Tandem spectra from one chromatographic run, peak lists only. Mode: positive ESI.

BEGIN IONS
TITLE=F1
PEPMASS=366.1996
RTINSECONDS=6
279.092 100
366.199 37
88.113 36
201.047 12
283.176 10
306.155 4
324.193 4
263.013 4
223.104 3
349.289 3
243.993 3
265.117 3
223.113 3
349.309 2
282.153 2
181.064 2
END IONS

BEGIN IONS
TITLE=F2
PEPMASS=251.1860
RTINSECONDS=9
149.023 100
251.185 65
102.128 18
177.054 18
149.063 12
233.118 11
121.027 8
98.985 7
88.114 6
205.085 5
167.133 5
59.052 4
205.124 4
164.084 3
101.105 3
93.034 3
131.008 3
128.956 3
181.101 3
209.112 2
209.148 2
209.176 2
168.034 2
123.079 2
167.059 2
END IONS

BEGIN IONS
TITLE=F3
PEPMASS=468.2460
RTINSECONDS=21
303.949 100
138.938 69
302.945 67
140.068 55
220.941 32
221.944 23
284.974 23
139.943 22
304.126 21
285.971 20
366.975 18
136.942 17
217.106 15
385.948 15
433.198 14
202.970 14
112.897 14
304.078 12
336.692 12
451.169 11
408.111 10
287.976 10
205.972 9
204.971 9
304.021 9
173.077 9
433.211 9
451.219 8
END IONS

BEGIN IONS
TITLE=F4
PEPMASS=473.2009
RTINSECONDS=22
292.876 100
112.896 55
136.940 18
316.920 9
308.850 8
276.902 8
218.944 6
374.876 4
210.872 4
234.917 4
226.986 3
361.064 3
375.020 3
390.990 2
END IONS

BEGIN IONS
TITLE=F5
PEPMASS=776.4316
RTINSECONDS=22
292.875 100
678.678 82
316.917 67
498.698 48
332.894 45
596.860 43
268.832 43
498.902 42
522.745 34
612.820 33
580.712 33
678.853 32
482.744 30
318.919 30
496.902 30
580.743 30
294.874 28
480.919 26
234.913 26
136.940 26
580.905 25
596.884 24
218.942 24
776.427 24
456.881 23
530.816 22
727.341 22
506.761 21
END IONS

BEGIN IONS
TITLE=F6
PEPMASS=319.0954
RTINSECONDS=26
319.095 100
138.938 42
220.941 23
136.940 23
236.916 12
218.944 11
274.908 8
94.930 4
176.876 2
160.900 1
234.916 1
237.089 1
258.992 1
178.869 1
168.954 1
176.932 1
258.980 1
END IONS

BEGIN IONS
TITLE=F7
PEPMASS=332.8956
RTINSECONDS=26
234.917 100
136.941 97
332.896 33
176.875 2
END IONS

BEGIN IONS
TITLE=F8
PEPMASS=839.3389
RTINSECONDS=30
453.166 100
425.135 44
839.337 12
END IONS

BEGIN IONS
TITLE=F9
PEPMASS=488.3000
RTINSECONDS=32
488.300 100
74.098 19
102.128 13
415.208 3
471.314 1
100.114 1
119.087 1
101.112 1
486.766 1
389.182 1
END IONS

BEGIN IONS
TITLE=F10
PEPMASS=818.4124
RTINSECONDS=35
415.211 100
432.237 56
818.406 30
387.180 29
404.206 18
119.086 11
281.138 5
135.080 3
END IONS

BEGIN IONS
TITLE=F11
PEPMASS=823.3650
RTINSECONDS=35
437.192 100
823.364 34
409.160 24
726.447 3
453.165 3
END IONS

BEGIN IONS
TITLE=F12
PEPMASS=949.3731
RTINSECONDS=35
453.166 100
949.373 34
535.167 31
889.350 8
867.360 5
475.146 2
END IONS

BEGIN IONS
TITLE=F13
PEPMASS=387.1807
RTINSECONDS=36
387.183 100
105.071 63
331.130 39
175.015 13
121.065 11
275.068 5
267.124 4
281.100 3
93.071 2
231.078 2
147.064 2
119.051 2
369.172 2
129.055 2
77.041 2
69.035 1
79.056 1
103.054 1
END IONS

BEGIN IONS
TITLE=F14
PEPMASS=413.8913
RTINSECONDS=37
88.113 100
133.063 85
353.948 80
119.089 53
320.919 35
396.938 28
280.121 21
98.982 21
265.107 21
332.157 17
134.072 15
279.126 14
396.919 13
395.194 13
129.062 12
129.054 10
185.092 9
133.084 7
397.204 6
69.036 5
210.955 5
139.036 4
END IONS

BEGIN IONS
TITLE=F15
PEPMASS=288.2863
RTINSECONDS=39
288.290 100
253.216 30
271.227 11
217.194 3
235.207 3
225.221 2
207.216 2
135.117 2
120.103 1
58.069 1
214.251 1
69.072 1
57.074 1
102.095 1
95.086 1
161.134 1
97.101 1
109.102 1
83.088 1
137.131 1
147.117 1
165.124 1
253.180 1
81.072 1
149.062 1
111.090 1
133.102 1
121.104 1
END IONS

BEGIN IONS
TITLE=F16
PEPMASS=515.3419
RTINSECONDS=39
100.113 100
416.216 77
101.113 40
119.086 36
415.212 21
120.090 17
83.087 9
135.080 8
101.073 6
282.140 5
281.138 5
455.167 5
136.084 4
513.675 4
55.058 3
END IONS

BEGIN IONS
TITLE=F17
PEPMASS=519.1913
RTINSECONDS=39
437.193 100
519.195 20
459.173 5
END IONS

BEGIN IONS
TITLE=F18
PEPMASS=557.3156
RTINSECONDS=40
143.118 100
497.205 49
557.320 34
143.154 15
363.130 10
229.056 9
437.196 6
453.160 4
540.416 4
372.235 4
143.077 4
537.158 4
371.239 4
475.145 4
437.170 3
497.138 3
101.108 3
371.224 3
372.214 2
84.081 2
504.117 2
END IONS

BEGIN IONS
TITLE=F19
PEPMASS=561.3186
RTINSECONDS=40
561.322 100
147.113 48
471.140 20
147.077 17
130.085 15
469.166 11
486.167 10
485.158 9
503.175 9
443.142 7
543.328 7
487.190 6
438.190 6
457.153 5
84.083 5
429.132 5
130.051 5
415.115 4
458.167 4
544.404 4
184.074 3
544.432 3
457.173 3
263.166 3
501.151 2
486.184 2
443.165 2
437.196 2
END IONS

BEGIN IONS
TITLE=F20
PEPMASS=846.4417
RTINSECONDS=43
415.210 100
432.237 41
846.439 17
119.086 12
281.138 9
135.081 4
397.201 3
295.117 3
END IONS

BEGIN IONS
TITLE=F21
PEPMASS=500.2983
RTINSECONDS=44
483.353 100
500.294 68
371.230 34
86.098 20
133.085 15
132.140 14
89.061 11
201.188 10
177.112 9
88.113 7
483.246 7
175.133 6
439.331 5
285.188 5
245.209 4
283.169 4
265.157 4
102.128 4
223.177 3
387.193 3
327.204 3
265.173 3
239.151 2
423.347 2
416.213 2
395.287 2
END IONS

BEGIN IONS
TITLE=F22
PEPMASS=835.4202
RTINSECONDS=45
421.220 100
835.420 54
437.192 13
287.148 3
421.158 3
420.217 2
453.164 2
END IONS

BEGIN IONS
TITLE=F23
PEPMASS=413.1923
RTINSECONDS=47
413.195 100
133.064 76
279.121 28
395.170 7
119.086 7
111.043 6
171.129 6
105.069 5
263.132 5
129.054 5
318.926 4
396.312 3
169.104 3
353.214 3
284.177 3
395.189 3
69.034 3
177.098 3
396.401 3
245.118 3
145.100 3
263.117 2
261.117 2
83.049 2
181.095 2
173.090 2
301.139 2
256.967 2
END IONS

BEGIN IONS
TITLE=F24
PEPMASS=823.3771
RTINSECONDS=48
437.194 100
823.376 67
409.170 35
455.168 15
453.168 12
454.169 9
438.197 4
439.199 3
407.182 3
408.185 3
END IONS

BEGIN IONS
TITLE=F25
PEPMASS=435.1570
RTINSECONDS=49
435.160 100
418.222 24
322.918 6
119.086 6
98.985 6
210.951 5
120.090 4
135.080 2
136.086 2
417.228 2
284.145 2
324.914 2
212.951 1
121.094 1
283.143 1
320.918 1
208.956 1
375.198 1
375.186 1
282.149 1
264.168 1
337.254 1
107.087 1
310.243 1
134.067 1
137.086 1
324.935 1
138.090 1
END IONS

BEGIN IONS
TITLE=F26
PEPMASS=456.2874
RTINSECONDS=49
456.286 100
88.114 50
439.335 3
59.063 2
327.200 1
END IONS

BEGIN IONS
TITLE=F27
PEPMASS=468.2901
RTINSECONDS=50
468.292 100
283.177 21
100.114 20
184.073 19
451.364 15
451.162 10
133.087 5
239.149 5
395.101 5
427.140 3
89.060 3
177.112 2
433.348 2
377.092 2
433.332 2
83.088 2
419.813 1
433.145 1
331.143 1
331.127 1
387.197 1
313.119 1
381.228 1
165.034 1
450.308 1
397.314 1
102.129 1
275.066 1
END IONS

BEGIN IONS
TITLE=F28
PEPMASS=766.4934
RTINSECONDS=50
415.211 100
766.487 71
352.284 42
432.238 28
119.086 11
317.246 10
281.138 6
454.171 5
437.190 4
135.081 3
299.235 3
453.169 3
451.316 2
END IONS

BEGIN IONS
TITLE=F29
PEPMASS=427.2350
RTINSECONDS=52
427.233 100
59.063 26
410.321 11
119.088 6
262.982 4
344.993 4
418.797 3
283.180 3
89.064 3
88.111 3
309.182 2
284.185 2
133.085 2
391.322 1
367.148 1
322.976 1
367.179 1
363.327 1
293.141 1
177.119 1
END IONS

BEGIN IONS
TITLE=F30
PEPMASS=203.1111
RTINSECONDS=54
143.055 100
82.999 74
101.008 55
143.018 18
161.102 14
111.005 11
102.094 6
120.967 5
143.082 4
185.127 4
157.101 3
END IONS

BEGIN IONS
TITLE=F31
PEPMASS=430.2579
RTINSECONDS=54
430.258 100
133.065 69
251.128 62
88.112 48
413.198 27
279.122 10
385.198 8
385.214 6
394.282 4
102.129 3
333.301 3
133.103 3
314.132 2
119.086 2
370.189 2
120.090 2
105.069 2
100.114 2
151.076 1
231.102 1
END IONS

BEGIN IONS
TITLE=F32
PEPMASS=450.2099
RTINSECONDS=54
433.177 100
450.212 56
119.085 30
432.887 25
349.100 11
394.089 11
405.160 11
322.916 5
135.081 5
338.027 5
210.949 4
98.983 4
208.953 4
320.928 3
406.212 2
406.232 2
299.107 2
END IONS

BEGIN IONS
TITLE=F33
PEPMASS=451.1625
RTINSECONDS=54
451.162 100
395.099 25
434.180 25
331.130 20
391.167 10
377.091 10
433.156 10
387.192 9
339.033 6
119.085 5
442.803 4
175.014 4
120.088 3
433.882 3
165.032 3
406.163 3
321.034 3
433.139 3
231.075 3
147.019 3
275.065 2
117.011 2
283.112 2
233.186 2
350.103 2
133.063 2
317.143 1
83.048 1
END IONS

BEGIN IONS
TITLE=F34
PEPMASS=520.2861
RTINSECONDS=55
503.232 100
520.279 83
88.113 27
438.195 21
447.173 7
184.073 6
217.096 6
447.159 5
503.301 5
185.079 3
353.180 2
502.328 2
END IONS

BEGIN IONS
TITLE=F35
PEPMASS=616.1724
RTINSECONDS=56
616.174 100
599.433 23
557.167 10
459.285 7
133.085 5
89.059 4
177.113 3
536.351 3
230.246 2
498.153 2
265.169 2
556.269 2
273.238 1
415.268 1
309.190 1
221.135 1
141.163 1
415.252 1
229.216 1
581.423 1
580.263 1
END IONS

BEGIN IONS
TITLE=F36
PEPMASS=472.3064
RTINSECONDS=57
472.305 100
88.113 52
102.129 6
427.213 4
133.067 4
455.317 3
119.086 3
74.099 2
88.075 2
437.247 2
303.154 2
303.166 2
455.350 1
437.320 1
437.355 1
427.240 1
427.275 1
391.347 1
END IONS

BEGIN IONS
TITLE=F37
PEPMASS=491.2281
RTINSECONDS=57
491.235 100
59.063 16
432.215 12
395.152 3
409.149 2
332.147 2
286.240 2
101.069 2
435.172 2
432.239 1
104.103 1
101.074 1
88.114 1
371.156 1
311.185 1
311.200 1
END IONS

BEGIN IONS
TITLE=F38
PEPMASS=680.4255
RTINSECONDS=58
600.469 100
680.422 31
583.437 16
505.232 4
564.307 3
663.449 3
415.258 3
583.473 2
407.190 2
213.221 2
437.189 2
END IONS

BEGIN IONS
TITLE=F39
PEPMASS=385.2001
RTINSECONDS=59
133.063 100
251.128 49
265.146 21
385.204 15
235.133 9
325.181 5
119.087 5
59.064 5
135.082 4
88.112 4
367.285 4
145.103 4
171.116 4
368.248 3
233.116 3
324.991 3
325.150 3
133.094 3
105.066 2
272.246 2
265.123 2
241.186 2
368.299 2
367.170 2
END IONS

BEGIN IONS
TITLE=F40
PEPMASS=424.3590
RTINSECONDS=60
424.360 100
239.149 86
407.339 70
407.154 64
351.095 47
133.087 16
175.015 14
295.026 12
195.129 10
389.314 9
195.117 7
262.981 7
89.061 7
407.287 7
407.204 6
337.193 5
323.213 4
88.116 4
59.063 4
361.316 3
325.278 3
131.071 2
295.042 2
257.252 2
END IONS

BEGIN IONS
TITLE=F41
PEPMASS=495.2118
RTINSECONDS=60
495.214 100
184.073 31
185.076 8
435.155 7
477.310 3
477.333 2
104.108 2
442.324 2
435.209 2
437.188 2
167.066 1
124.997 1
86.100 1
331.155 1
125.006 1
272.258 1
424.337 1
88.116 1
312.272 1
105.106 1
413.276 1
END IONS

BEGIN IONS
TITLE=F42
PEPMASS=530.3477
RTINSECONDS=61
88.112 100
513.389 45
184.074 42
474.146 24
133.085 14
373.217 14
74.100 12
512.305 11
457.277 11
513.290 8
104.110 6
512.285 6
116.105 5
59.059 3
END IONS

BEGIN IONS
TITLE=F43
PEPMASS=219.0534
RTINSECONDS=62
98.976 100
159.032 34
158.995 12
189.127 7
54.989 5
149.095 3
END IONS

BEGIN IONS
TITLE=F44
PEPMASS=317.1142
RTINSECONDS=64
317.114 100
282.251 18
256.963 13
300.263 8
264.236 5
196.952 3
196.917 3
299.264 2
214.950 1
236.246 1
281.234 1
246.225 1
98.976 1
246.239 1
136.920 1
154.933 1
189.166 1
254.255 1
55.056 1
121.099 1
81.073 1
257.007 1
83.086 1
142.126 1
86.105 1
97.103 1
95.083 1
71.085 1
END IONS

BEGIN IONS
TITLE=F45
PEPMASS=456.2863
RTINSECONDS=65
456.285 100
156.138 13
88.114 12
59.063 9
397.201 6
263.129 3
60.083 2
98.095 1
337.204 1
438.358 1
239.150 1
102.134 1
439.269 1
439.365 1
362.222 1
119.082 1
60.066 1
439.335 1
439.241 1
396.338 1
133.066 1
301.141 1
END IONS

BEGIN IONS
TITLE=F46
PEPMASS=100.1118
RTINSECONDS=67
55.058 100
100.114 91
83.088 86
58.069 6
53.045 5
END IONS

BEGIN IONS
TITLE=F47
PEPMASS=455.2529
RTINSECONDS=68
455.255 100
59.063 58
339.033 2
372.974 2
394.943 1
119.081 1
END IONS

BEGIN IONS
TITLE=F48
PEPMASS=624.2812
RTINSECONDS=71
542.319 100
566.319 53
483.243 45
461.208 23
503.183 20
507.258 18
507.236 12
564.240 11
491.181 11
564.306 9
594.281 9
461.195 8
521.198 6
262.079 5
104.109 4
526.334 4
329.017 3
564.269 3
562.293 3
521.217 3
146.982 3
END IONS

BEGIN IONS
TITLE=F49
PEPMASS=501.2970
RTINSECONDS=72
501.295 100
59.062 22
283.186 3
442.258 3
471.233 2
419.221 2
120.087 1
419.155 1
419.176 1
END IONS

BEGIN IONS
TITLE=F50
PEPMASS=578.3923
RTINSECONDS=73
520.338 100
184.073 15
578.391 14
502.327 6
104.107 2
END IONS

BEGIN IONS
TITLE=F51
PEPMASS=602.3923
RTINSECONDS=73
544.338 100
184.073 14
602.390 14
526.326 6
104.107 2
END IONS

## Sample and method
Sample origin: Rattus norvegicus
Study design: Plasma metabolomics of rats selected for high or low response to training (HRT, LRT) or high or low intrinsic running capacity (HCR, LCR). Aged rats were trained or left untrained, and young, mature and old animals were compared.
Treatment: untrained control
Strain: low responder to training (LRT)
Method: RP LC-QTOF
Material: plasma
Sex: Female
Time: 106 week of age
Title: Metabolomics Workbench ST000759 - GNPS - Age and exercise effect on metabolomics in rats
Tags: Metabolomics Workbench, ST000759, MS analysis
